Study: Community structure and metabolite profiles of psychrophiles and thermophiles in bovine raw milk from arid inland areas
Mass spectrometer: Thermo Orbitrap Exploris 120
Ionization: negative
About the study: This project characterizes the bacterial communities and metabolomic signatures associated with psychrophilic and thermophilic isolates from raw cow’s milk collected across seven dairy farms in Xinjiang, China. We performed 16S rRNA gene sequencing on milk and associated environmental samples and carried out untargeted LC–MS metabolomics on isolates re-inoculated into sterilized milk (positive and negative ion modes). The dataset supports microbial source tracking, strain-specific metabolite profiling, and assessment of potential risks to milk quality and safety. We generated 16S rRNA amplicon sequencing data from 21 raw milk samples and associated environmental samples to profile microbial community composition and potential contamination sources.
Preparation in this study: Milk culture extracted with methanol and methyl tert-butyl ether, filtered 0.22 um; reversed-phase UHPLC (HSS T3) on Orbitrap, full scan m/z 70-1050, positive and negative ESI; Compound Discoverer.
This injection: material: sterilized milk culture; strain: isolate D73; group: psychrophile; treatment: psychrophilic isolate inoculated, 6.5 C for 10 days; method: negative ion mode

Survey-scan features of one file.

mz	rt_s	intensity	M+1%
211.0402	312	1.6e4	-
466.0576	312	1.5e4	-
263.1784	312	1.3e4	-
138.8902	312	1.2e4	-
505.0569	312	3.4e4	49
544.9673	312	3.0e4	-
116.9342	312	2.3e4	-
479.0185	312	1.7e4	-
348.0115	312	1.5e4	-
236.9794	312	1.4e4	-
213.0957	312	8.3e4	-
907.1720	312	2.4e4	-
500.0569	312	2.2e4	-
138.9708	312	1.7e4	-
420.8647	312	1.3e4	-
241.1812	313	1.7e4	-
271.1201	313	1.3e4	-
312.2266	313	1.9e4	-
477.2710	313	1.7e4	-
214.8329	313	1.4e4	-
843.1587	313	2.7e4	-
174.8873	313	1.6e4	-
534.0056	313	1.4e4	-
298.2473	313	1.2e4	-
355.1949	314	4.1e4	-
115.0039	314	1.6e4	-
687.3864	314	1.5e4	-
215.0330	314	1.4e4	-
114.0199	314	1.3e4	-
534.1389	314	1.3e4	-
194.9177	314	2.3e4	-
427.0328	314	1.8e4	-
146.9661	314	1.8e4	-
194.8968	314	1.8e4	-
522.0666	314	1.5e4	-
327.2546	314	1.4e4	-
447.2185	314	1.3e4	-
340.7962	314	1.7e4	-
671.0402	314	1.6e4	-
371.0564	314	1.5e4	-
